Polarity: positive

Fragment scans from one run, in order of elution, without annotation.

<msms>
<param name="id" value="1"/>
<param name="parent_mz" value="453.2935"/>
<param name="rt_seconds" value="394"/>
<moz>85.098 89.059 109.064 133.090 163.025 173.128 177.109 189.045 189.169 215.148 218.971 254.141 331.256 419.231 433.341 435.211 435.324 450.287 450.783 451.284 451.320 453.294</moz>
<height>20 67 20 53 23 23 33 24 28 20 18 26 18 20 20 26 22 42 51 31 30 999</height>
</msms>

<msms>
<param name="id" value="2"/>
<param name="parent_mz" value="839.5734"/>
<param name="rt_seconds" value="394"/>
<moz>184.071 353.175 365.105 365.218 371.184 745.485 835.574 835.629 836.581 836.626 837.513 837.566 837.619 839.573</moz>
<height>10 5 7 5 7 5 14 25 17 17 15 10 8 999</height>
</msms>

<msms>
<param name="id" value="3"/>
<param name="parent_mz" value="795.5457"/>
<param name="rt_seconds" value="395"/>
<moz>101.094 184.073 343.201 355.214 369.193 391.283 393.962 495.275 497.371 791.594 792.505 792.579 793.399 793.452 793.502 793.550 794.008 795.546</moz>
<height>6 12 6 7 6 7 6 6 8 20 6 14 5 6 6 7 5 999</height>
</msms>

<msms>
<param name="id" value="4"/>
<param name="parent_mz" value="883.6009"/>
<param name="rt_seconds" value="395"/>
<moz>106.040 197.016 228.137 244.146 441.324 451.162 529.277 557.578 632.369 826.778 879.567 879.595 879.644 879.954 880.556 880.603 880.648 881.026 881.434 881.524 881.599 883.600</moz>
<height>12 12 14 11 15 13 12 13 13 12 29 26 26 12 14 22 18 16 12 18 41 999</height>
</msms>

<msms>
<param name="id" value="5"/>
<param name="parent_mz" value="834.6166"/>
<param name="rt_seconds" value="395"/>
<moz>83.088 85.098 133.082 141.164 177.113 184.076 210.119 223.131 225.018 227.170 257.260 314.282 363.204 372.220 381.224 425.302 658.468 670.443 817.518 831.497 831.550 834.617</moz>
<height>71 103 148 76 94 91 55 57 51 47 67 53 87 51 51 52 54 48 47 71 84 999</height>
</msms>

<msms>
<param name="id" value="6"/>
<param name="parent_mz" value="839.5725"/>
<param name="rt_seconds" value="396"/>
<moz>133.092 179.067 184.075 313.217 367.168 373.211 384.331 429.246 461.272 479.328 491.277 540.943 557.767 567.267 577.834 610.869 835.619 836.538 836.609 837.455 837.601 839.572</moz>
<height>8 7 16 7 8 7 7 9 10 7 8 7 7 7 7 7 37 15 30 18 14 999</height>
</msms>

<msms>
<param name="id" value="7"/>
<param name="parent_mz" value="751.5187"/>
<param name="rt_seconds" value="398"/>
<moz>184.074 382.352 747.575 748.465 748.533 748.576 749.442 749.495 749.534 751.518</moz>
<height>6 6 8 7 7 10 9 8 15 999</height>
</msms>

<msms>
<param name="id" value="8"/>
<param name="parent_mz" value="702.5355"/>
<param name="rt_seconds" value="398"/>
<moz>85.099 89.058 117.089 133.085 141.163 171.111 175.109 177.115 184.073 191.103 199.203 258.247 371.232 411.261 429.269 430.271 488.318 665.512 685.510 699.479 700.471 702.537</moz>
<height>90 73 30 96 80 30 30 58 48 26 63 28 44 63 33 36 27 29 48 34 46 999</height>
</msms>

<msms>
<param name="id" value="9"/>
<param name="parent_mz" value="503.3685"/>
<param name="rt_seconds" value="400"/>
<moz>79.062 87.042 99.079 101.095 108.085 115.074 117.090 137.107 157.124 166.128 175.132 176.138 195.148 224.165 233.173 247.043 291.215 349.256 443.333 485.334 500.383 501.339</moz>
<height>62 181 201 92 684 140 419 599 158 171 373 60 115 75 188 59 119 77 188 63 70 999</height>
</msms>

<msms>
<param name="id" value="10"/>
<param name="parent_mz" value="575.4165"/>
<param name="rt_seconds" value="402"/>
<moz>81.067 109.098 117.090 133.099 159.123 175.134 186.124 219.157 377.222 382.335 395.360 396.377 413.378 414.376 437.373 558.441 567.383 572.395 572.460 573.304 573.386 575.412</moz>
<height>11 10 9 14 9 18 17 10 9 8 31 18 123 45 10 11 8 15 9 9 19 999</height>
</msms>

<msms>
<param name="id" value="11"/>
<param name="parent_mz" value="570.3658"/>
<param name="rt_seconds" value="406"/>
<moz>85.099 99.075 99.114 100.125 117.090 119.085 133.084 135.113 141.163 177.106 188.104 199.202 233.074 235.077 416.267 417.026 434.305 553.431 554.434 567.359 568.380 570.367</moz>
<height>77 53 37 42 43 30 48 37 37 69 31 44 30 34 31 31 33 58 40 93 91 999</height>
</msms>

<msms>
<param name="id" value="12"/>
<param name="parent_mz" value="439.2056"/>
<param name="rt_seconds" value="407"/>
<moz>398.177 414.190 416.189 417.191 418.190 434.199 437.339 439.209</moz>
<height>78 58 999 263 86 41 55 42</height>
</msms>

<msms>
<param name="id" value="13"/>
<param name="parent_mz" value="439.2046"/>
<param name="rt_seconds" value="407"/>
<moz>398.176 414.188 416.188 417.192 418.191 434.198 439.211</moz>
<height>133 95 999 260 52 74 43</height>
</msms>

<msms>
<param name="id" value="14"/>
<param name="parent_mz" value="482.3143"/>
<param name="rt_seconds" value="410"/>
<moz>89.059 101.057 125.085 128.069 133.965 135.102 136.099 141.163 147.104 177.113 229.123 295.059 299.184 323.141 357.212 397.302 463.332 479.310 479.803 480.306 480.350 482.313</moz>
<height>102 35 33 37 52 41 45 70 35 39 41 40 36 40 37 38 35 172 44 92 56 999</height>
</msms>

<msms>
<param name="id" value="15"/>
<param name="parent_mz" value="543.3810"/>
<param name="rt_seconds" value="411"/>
<moz>81.030 99.077 115.077 117.091 157.107 175.133 177.121 186.125 215.149 233.177 244.164 255.157 273.184 291.215 331.223 389.252 447.290 505.334 506.347 525.378 540.415 541.399</moz>
<height>477 130 105 664 198 596 115 999 300 353 207 163 176 180 122 318 348 255 102 117 130 100</height>
</msms>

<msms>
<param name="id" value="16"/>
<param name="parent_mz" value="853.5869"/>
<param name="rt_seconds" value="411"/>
<moz>147.115 184.074 402.235 435.289 441.313 523.273 539.338 672.975 849.533 849.631 850.548 850.641 850.975 851.505 851.567 853.589</moz>
<height>5 10 7 6 6 5 5 6 8 24 9 12 5 8 6 999</height>
</msms>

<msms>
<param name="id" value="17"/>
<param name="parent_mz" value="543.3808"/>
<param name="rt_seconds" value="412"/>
<moz>81.029 99.081 117.090 118.096 137.108 157.103 166.127 175.131 186.122 215.145 227.129 233.176 244.165 255.159 273.183 291.213 313.196 331.213 389.253 447.292 448.293 505.335</moz>
<height>397 210 861 112 148 628 143 431 999 521 119 343 285 207 176 210 152 183 255 190 117 228</height>
</msms>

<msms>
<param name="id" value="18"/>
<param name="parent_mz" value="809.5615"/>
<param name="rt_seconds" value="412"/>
<moz>184.074 395.372 463.280 805.552 805.602 806.522 806.612 809.561</moz>
<height>143 12 6 7 23 6 11 999</height>
</msms>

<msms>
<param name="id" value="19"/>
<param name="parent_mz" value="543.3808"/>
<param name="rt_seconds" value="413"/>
<moz>81.030 89.057 99.080 117.089 157.104 175.133 186.125 204.157 215.148 233.173 235.157 244.165 273.190 331.209 389.253 390.255 447.296 448.293 505.336 537.363 541.368 543.376</moz>
<height>206 115 142 833 462 355 999 106 537 249 118 170 180 157 338 107 249 120 198 159 151 137</height>
</msms>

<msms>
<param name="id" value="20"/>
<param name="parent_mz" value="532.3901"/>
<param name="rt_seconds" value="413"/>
<moz>81.068 87.043 99.078 101.099 108.085 115.071 117.091 118.093 137.106 146.112 157.123 166.127 175.132 195.151 204.154 224.167 233.174 262.194 309.227 367.273 529.352 530.422</moz>
<height>83 286 307 125 999 238 901 160 809 122 182 256 892 423 433 101 451 83 92 165 129 83</height>
</msms>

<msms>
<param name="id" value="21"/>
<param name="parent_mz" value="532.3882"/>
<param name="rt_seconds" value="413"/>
<moz>87.042 89.059 99.079 108.084 115.075 116.083 117.089 121.062 137.107 157.122 166.128 175.132 195.150 204.072 204.154 233.174 262.191 291.215 367.271 425.314 493.324 529.411</moz>
<height>207 117 147 712 229 65 559 61 999 94 397 688 66 138 237 430 88 82 106 84 62 119</height>
</msms>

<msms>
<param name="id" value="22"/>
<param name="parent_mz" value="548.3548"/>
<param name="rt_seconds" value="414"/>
<moz>85.103 89.058 117.088 133.085 166.090 177.113 186.121 188.104 243.165 276.155 308.222 330.240 439.758 537.360 537.853 538.380 545.351 545.395 545.844 545.872 546.377 548.353</moz>
<height>33 73 19 59 26 29 14 32 16 20 20 18 15 55 17 17 123 167 42 64 115 999</height>
</msms>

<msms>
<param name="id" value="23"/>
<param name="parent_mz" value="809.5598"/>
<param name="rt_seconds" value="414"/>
<moz>119.082 175.110 184.073 227.121 795.537 805.500 805.603 806.617 807.509 809.560</moz>
<height>23 18 410 17 18 18 18 21 29 999</height>
</msms>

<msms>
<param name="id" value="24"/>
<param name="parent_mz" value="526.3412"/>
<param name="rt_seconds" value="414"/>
<moz>89.058 102.069 117.091 133.085 177.116 188.105 232.133 243.151 254.141 308.231 308.726 330.235 417.245 487.248 515.351 515.848 516.351 523.327 523.841 524.337 524.830 526.339</moz>
<height>79 22 24 50 17 47 30 20 16 19 19 23 31 15 57 75 15 45 47 37 15 999</height>
</msms>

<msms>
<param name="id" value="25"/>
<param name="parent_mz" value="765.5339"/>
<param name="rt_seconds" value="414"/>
<moz>107.086 133.089 167.112 184.072 199.202 345.201 451.301 506.352 509.302 531.313 739.951 747.479 748.317 758.810 761.476 761.595 762.119 762.441 762.578 763.430 763.482 765.535</moz>
<height>11 11 7 16 8 7 8 9 8 10 11 9 7 7 8 16 9 14 11 13 10 999</height>
</msms>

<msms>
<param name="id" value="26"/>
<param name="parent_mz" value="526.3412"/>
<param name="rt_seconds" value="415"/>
<moz>85.099 89.058 115.076 117.090 133.090 166.094 177.112 188.107 213.166 275.187 277.086 330.240 331.206 341.305 417.243 419.214 515.354 523.340 523.829 523.861 524.331 526.341</moz>
<height>29 37 25 36 55 31 32 37 27 26 29 27 34 33 40 27 41 37 82 41 46 999</height>
</msms>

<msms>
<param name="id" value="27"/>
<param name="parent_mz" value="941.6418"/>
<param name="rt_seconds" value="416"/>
<moz>133.086 465.330 466.338 467.353 937.687 938.689 939.687 941.642</moz>
<height>6 16 6 7 34 16 9 999</height>
</msms>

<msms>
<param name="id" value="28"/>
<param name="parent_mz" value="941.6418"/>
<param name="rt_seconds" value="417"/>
<moz>133.086 137.094 177.114 178.121 184.073 395.368 405.297 457.291 463.337 465.333 466.339 467.350 485.322 495.350 499.373 937.690 938.716 939.504 939.570 939.610 939.676 941.643</moz>
<height>7 6 7 6 6 9 6 7 6 44 11 6 6 8 7 39 14 6 9 11 10 999</height>
</msms>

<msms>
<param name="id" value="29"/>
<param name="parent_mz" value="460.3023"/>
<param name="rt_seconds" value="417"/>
<moz>89.059 133.081 133.102 144.077 153.088 155.099 166.088 177.113 232.132 286.215 351.194 411.316 415.352 439.355 449.308 449.811 457.290 457.343 457.797 458.296 458.359 460.300</moz>
<height>76 34 17 29 31 40 37 29 15 20 14 15 14 17 14 19 45 38 75 23 29 999</height>
</msms>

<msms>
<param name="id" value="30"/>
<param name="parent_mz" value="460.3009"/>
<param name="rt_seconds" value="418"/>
<moz>89.058 133.085 177.108 188.103 210.118 221.141 221.232 232.128 351.207 412.325 439.356 440.361 443.348 445.328 449.316 449.811 457.300 457.343 457.793 458.298 458.360 460.300</moz>
<height>47 28 28 28 18 17 13 14 47 19 27 44 14 17 24 16 90 65 65 41 27 999</height>
</msms>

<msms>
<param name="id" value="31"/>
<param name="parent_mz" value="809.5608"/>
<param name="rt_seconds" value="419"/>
<moz>89.058 125.000 184.072 805.607 806.621 809.561</moz>
<height>5 5 46 18 13 999</height>
</msms>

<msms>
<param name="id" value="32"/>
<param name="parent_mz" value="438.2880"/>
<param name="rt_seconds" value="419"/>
<moz>80.052 89.058 95.085 97.098 99.114 113.136 133.085 138.032 177.112 199.127 199.143 205.019 219.167 231.173 264.145 329.184 415.252 435.273 435.782 436.288 436.340 438.288</moz>
<height>17 74 23 20 13 13 30 16 29 21 17 12 15 17 12 26 18 39 103 27 20 999</height>
</msms>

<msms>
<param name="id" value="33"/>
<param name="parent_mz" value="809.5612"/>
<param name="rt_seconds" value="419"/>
<moz>184.073 805.611 806.612 809.561</moz>
<height>20 22 16 999</height>
</msms>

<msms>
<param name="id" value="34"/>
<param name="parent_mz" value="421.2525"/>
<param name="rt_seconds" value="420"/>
<moz>89.059 138.033 147.036 160.045 160.979 179.002 182.060 204.072 205.017 225.092 226.085 235.090 248.094 249.044 270.112 275.057 293.073 323.144 324.145 337.094 381.121 421.252</moz>
<height>29 93 41 116 25 30 84 175 83 32 74 73 30 82 30 25 37 197 28 56 38 999</height>
</msms>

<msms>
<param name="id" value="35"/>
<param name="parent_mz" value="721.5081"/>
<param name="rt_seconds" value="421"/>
<moz>718.557 721.508</moz>
<height>7 999</height>
</msms>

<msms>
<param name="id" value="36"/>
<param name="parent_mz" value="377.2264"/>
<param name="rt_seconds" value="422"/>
<moz>85.097 99.114 138.031 147.037 158.980 160.044 160.988 178.999 182.060 204.073 205.017 226.086 248.030 249.044 263.059 279.117 280.116 293.072 315.168 324.194 337.093 377.226</moz>
<height>41 30 87 46 30 46 77 41 73 48 125 46 28 94 29 268 31 90 52 45 74 999</height>
</msms>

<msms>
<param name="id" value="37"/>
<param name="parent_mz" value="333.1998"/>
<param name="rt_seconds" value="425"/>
<moz>85.100 147.037 149.139 160.042 160.990 178.998 182.068 205.013 206.014 226.082 234.095 235.088 247.039 249.026 249.046 251.053 278.122 291.074 293.070 319.084 321.093 333.200</moz>
<height>105 67 23 42 58 85 39 74 39 23 28 181 24 28 61 25 25 23 132 21 21 999</height>
</msms>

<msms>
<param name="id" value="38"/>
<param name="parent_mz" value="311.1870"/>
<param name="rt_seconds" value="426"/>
<moz>85.099 95.080 99.114 113.962 147.043 160.042 160.992 163.147 205.016 212.081 213.077 222.020 223.022 248.033 249.042 257.179 275.061 292.066 293.068 293.286 294.069 311.187</moz>
<height>91 59 61 31 29 26 30 30 183 52 89 24 38 70 187 26 43 38 196 48 38 999</height>
</msms>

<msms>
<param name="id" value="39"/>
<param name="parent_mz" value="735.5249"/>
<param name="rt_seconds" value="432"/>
<moz>125.093 131.080 139.106 141.161 183.075 184.074 199.207 237.997 258.247 313.730 369.310 393.180 402.245 403.287 409.350 429.256 699.014 731.458 732.742 733.425 733.508 735.525</moz>
<height>11 13 12 11 12 16 17 13 12 11 29 12 14 12 19 17 12 19 13 14 17 999</height>
</msms>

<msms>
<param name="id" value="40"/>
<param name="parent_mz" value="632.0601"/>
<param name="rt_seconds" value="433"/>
<moz>89.058 117.090 133.085 166.089 177.113 204.071 232.133 265.169 298.171 322.243 326.273 344.256 377.210 571.420 624.726 628.408 628.913 629.403 629.913 630.050 630.403 632.059</moz>
<height>53 49 64 33 43 36 32 30 34 34 29 27 42 38 35 57 94 64 31 58 189 999</height>
</msms>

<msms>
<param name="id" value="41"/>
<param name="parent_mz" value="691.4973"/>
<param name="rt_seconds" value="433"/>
<moz>122.048 184.078 243.155 281.000 325.273 377.309 391.320 417.230 527.328 528.316 528.426 539.329 577.321 656.060 656.494 657.999 672.425 673.309 688.533 689.426 689.562 691.496</moz>
<height>6 8 11 8 8 6 6 9 8 6 22 8 7 6 6 7 6 7 12 16 7 999</height>
</msms>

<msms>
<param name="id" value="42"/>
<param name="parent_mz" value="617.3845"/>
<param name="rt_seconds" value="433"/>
<moz>133.085 144.075 166.090 177.112 188.105 210.112 245.936 247.934 269.936 289.945 331.957 393.967 413.977 455.984 475.992 477.991 540.006 558.013 610.386 615.380 615.728 617.382</moz>
<height>59 36 30 37 31 35 36 53 32 33 31 55 31 34 50 53 111 55 57 74 140 999</height>
</msms>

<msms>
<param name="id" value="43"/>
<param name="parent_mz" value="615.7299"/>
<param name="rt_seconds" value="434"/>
<moz>87.042 89.059 108.087 117.090 133.087 137.108 166.092 166.128 175.132 177.108 182.059 188.103 601.995 602.660 610.057 610.389 612.414 612.913 613.417 613.681 613.919 615.731</moz>
<height>90 267 92 297 261 108 140 170 216 124 92 122 91 93 92 125 999 759 489 132 121 336</height>
</msms>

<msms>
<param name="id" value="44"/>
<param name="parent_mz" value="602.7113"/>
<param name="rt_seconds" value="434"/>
<moz>89.058 117.089 133.085 144.077 166.092 175.135 177.111 186.123 188.107 210.118 215.147 221.137 233.180 254.140 322.244 333.189 520.961 595.378 595.718 600.703 601.054 602.708</moz>
<height>101 42 66 40 44 36 46 124 38 64 38 27 28 33 36 42 27 47 33 35 161 999</height>
</msms>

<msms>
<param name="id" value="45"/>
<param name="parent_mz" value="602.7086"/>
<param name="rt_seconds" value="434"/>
<moz>89.057 117.091 133.085 166.089 175.133 177.114 186.124 188.105 210.116 215.146 232.131 244.166 254.142 322.244 344.258 377.217 595.382 595.712 599.731 600.701 601.052 602.707</moz>
<height>56 93 70 31 23 75 98 52 27 34 37 30 30 29 28 30 55 46 24 56 155 999</height>
</msms>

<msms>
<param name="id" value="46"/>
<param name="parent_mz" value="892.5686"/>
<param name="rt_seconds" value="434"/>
<moz>89.058 133.096 166.089 175.099 184.072 204.067 227.140 235.129 249.046 434.822 441.322 469.286 471.349 747.534 815.459 882.583 888.604 889.589 889.708 890.089 890.588 892.567</moz>
<height>35 12 17 12 14 11 9 11 17 13 10 10 10 11 15 12 20 24 11 180 210 999</height>
</msms>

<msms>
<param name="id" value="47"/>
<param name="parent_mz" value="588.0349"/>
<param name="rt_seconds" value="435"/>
<moz>85.100 87.042 89.059 117.090 133.085 137.105 138.031 144.076 166.090 175.134 177.112 182.058 188.103 232.129 233.175 580.709 581.040 584.884 585.383 586.027 586.366 588.032</moz>
<height>39 52 128 111 108 46 33 71 51 90 62 44 52 45 47 57 45 58 54 97 60 999</height>
</msms>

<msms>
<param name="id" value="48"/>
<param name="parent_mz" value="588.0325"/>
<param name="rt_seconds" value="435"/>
<moz>89.058 117.090 133.086 137.106 144.077 166.089 166.126 175.133 177.113 188.103 204.155 210.118 221.137 232.128 233.177 580.705 584.382 584.883 585.396 586.030 586.375 588.033</moz>
<height>113 116 73 83 42 63 39 96 63 47 39 44 34 40 54 38 31 59 32 76 157 999</height>
</msms>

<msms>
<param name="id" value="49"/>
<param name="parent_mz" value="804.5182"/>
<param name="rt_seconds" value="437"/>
<moz>87.041 89.057 133.085 166.092 177.112 184.071 199.125 204.072 221.139 243.149 309.188 313.312 377.210 421.240 793.525 794.031 800.550 801.519 801.690 802.034 802.538 804.514</moz>
<height>10 32 26 10 17 18 9 8 19 7 7 8 9 7 10 8 8 15 9 160 166 999</height>
</msms>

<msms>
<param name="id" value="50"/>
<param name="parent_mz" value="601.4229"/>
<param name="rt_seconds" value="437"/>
<moz>81.029 101.093 115.071 117.090 157.103 175.135 186.124 206.140 215.146 233.175 244.166 255.157 273.189 291.216 313.200 331.216 389.251 390.254 447.291 505.332 563.377 564.385</moz>
<height>197 105 86 364 578 261 999 117 481 242 235 92 214 121 108 120 306 103 266 297 194 91</height>
</msms>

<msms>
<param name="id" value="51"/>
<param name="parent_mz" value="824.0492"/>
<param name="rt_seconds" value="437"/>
<moz>85.096 89.059 113.132 133.084 166.094 177.113 184.074 221.138 344.257 798.471 798.966 816.521 820.481 820.983 821.504 821.573 822.076 824.047</moz>
<height>36 149 44 226 49 121 273 76 38 86 54 59 293 307 122 183 159 999</height>
</msms>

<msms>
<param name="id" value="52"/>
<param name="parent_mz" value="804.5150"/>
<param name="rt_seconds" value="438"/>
<moz>89.057 133.085 177.113 793.517 794.029 801.505 802.037 802.538 804.514</moz>
<height>21 24 14 14 14 16 279 247 999</height>
</msms>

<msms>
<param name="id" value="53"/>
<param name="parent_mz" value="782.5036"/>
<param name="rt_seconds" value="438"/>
<moz>89.058 133.085 177.108 184.072 221.140 243.154 249.041 265.165 771.506 772.018 779.497 779.539 780.023 780.522 782.500</moz>
<height>27 43 17 14 14 21 9 21 15 15 28 14 212 208 999</height>
</msms>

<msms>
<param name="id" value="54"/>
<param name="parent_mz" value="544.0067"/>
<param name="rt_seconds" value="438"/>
<moz>89.057 117.092 133.085 144.077 146.094 147.038 160.047 166.089 177.113 182.058 188.101 205.016 221.120 232.136 333.186 461.929 536.675 540.853 541.359 542.002 542.341 544.006</moz>
<height>65 24 59 32 22 30 51 42 46 34 43 38 31 25 40 34 22 44 22 72 51 999</height>
</msms>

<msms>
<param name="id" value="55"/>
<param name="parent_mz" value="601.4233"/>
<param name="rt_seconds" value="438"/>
<moz>81.029 99.079 115.074 117.091 157.104 175.133 177.120 186.124 204.155 215.144 233.171 244.167 273.189 313.196 331.207 371.235 389.249 390.254 447.294 505.334 506.343 563.385</moz>
<height>209 258 115 540 254 385 108 999 127 602 170 513 145 214 153 108 334 127 411 408 177 196</height>
</msms>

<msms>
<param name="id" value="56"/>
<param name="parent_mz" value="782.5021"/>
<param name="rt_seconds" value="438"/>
<moz>89.058 133.087 177.109 771.509 772.012 779.493 779.551 780.023 780.524 782.501</moz>
<height>21 24 16 24 23 14 18 249 235 999</height>
</msms>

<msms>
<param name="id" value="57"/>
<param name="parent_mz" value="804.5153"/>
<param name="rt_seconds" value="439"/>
<moz>83.084 89.058 133.087 144.075 184.074 225.021 569.311 760.486 771.507 777.488 777.946 782.505 783.457 783.938 793.529 794.027 801.507 801.670 802.041 802.538 802.635 804.513</moz>
<height>12 27 22 11 66 11 11 15 11 18 11 12 11 11 16 27 33 12 158 189 17 999</height>
</msms>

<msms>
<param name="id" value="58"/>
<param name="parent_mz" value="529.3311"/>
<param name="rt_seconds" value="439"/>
<moz>89.059 102.065 133.086 138.031 144.075 160.044 166.090 177.110 182.058 188.103 204.072 205.018 210.113 221.140 232.127 249.038 377.216 527.323 527.391 527.661 529.329</moz>
<height>42 22 83 23 88 20 52 56 34 33 25 50 27 20 24 22 22 110 51 81 999</height>
</msms>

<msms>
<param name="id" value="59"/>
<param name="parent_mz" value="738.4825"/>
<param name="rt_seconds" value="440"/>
<moz>87.045 89.058 133.085 155.101 166.089 177.112 199.125 221.140 243.154 265.166 287.180 309.190 313.310 357.333 727.484 727.986 728.490 735.469 735.526 735.997 736.498 738.475</moz>
<height>9 36 67 8 11 38 13 26 20 17 9 9 14 9 24 18 8 17 24 198 176 999</height>
</msms>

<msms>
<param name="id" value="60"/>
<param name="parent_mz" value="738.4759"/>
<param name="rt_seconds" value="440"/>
<moz>89.058 133.085 177.112 221.139 727.481 727.984 728.484 735.469 735.524 735.998 736.498 738.475</moz>
<height>16 28 33 13 33 27 14 15 14 285 224 999</height>
</msms>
